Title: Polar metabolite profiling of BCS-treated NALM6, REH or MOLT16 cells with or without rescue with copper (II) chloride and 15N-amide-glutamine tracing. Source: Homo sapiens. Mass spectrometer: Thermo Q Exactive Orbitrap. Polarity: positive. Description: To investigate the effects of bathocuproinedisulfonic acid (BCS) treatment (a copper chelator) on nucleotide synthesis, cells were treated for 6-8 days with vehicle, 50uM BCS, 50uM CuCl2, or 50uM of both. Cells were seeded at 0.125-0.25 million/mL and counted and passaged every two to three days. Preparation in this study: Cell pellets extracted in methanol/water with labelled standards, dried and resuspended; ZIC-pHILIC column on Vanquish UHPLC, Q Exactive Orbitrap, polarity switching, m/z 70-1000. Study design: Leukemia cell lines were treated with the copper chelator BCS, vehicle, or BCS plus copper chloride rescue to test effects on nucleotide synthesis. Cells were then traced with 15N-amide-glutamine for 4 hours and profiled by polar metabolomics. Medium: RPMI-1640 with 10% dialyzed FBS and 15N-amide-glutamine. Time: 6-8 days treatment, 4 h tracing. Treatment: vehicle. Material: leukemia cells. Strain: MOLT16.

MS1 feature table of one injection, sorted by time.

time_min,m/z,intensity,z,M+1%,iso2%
2.47,277.140,3.9e5,-,-,-
2.47,120.056,3.9e5,-,-,-
2.47,227.114,3.7e5,-,-,-
2.47,176.082,3.5e5,-,-,-
2.47,114.103,3.4e5,-,-,-
2.47,153.066,3.4e5,-,-,-
2.47,220.072,3.3e5,-,-,-
2.47,150.079,3.3e5,-,-,-
2.47,217.108,3.3e5,-,-,-
2.47,100.051,3.2e5,-,-,-
2.47,152.101,3.2e5,-,-,-
2.47,157.109,3.1e5,-,-,-
2.47,210.135,3.0e5,-,-,-
2.47,171.124,3.0e5,-,-,-
2.47,172.133,3.0e5,-,-,-
2.47,127.098,2.9e5,-,-,-
2.47,119.060,2.9e5,-,-,-
2.47,108.056,2.8e5,-,-,-
2.47,99.068,2.6e5,-,-,-
2.47,212.150,2.6e5,-,-,-
2.47,355.171,2.6e5,-,-,-
2.47,130.061,2.4e5,-,-,-
2.47,444.379,2.3e5,-,-,-
2.47,173.201,2.2e5,-,-,-
2.50,190.098,7.3e5,-,-,-
2.50,75.055,2.8e5,-,-,-
2.52,136.063,9.1e5,-,-,-
2.55,150.075,8.4e5,-,-,-
2.55,356.116,2.3e5,-,-,-
2.55,249.086,2.0e5,-,-,-
2.55,241.082,1.9e5,-,-,-
2.55,88.022,1.6e5,-,-,-
2.55,245.193,1.5e5,-,-,-
2.60,377.094,2.4e5,-,-,-
2.60,208.016,2.3e5,-,-,-
2.60,221.092,2.2e5,-,-,-
2.60,154.990,2.0e5,-,-,-
2.60,100.076,1.8e5,-,-,-
2.60,226.082,1.5e5,-,-,-
2.62,431.035,5.3e5,-,-,-
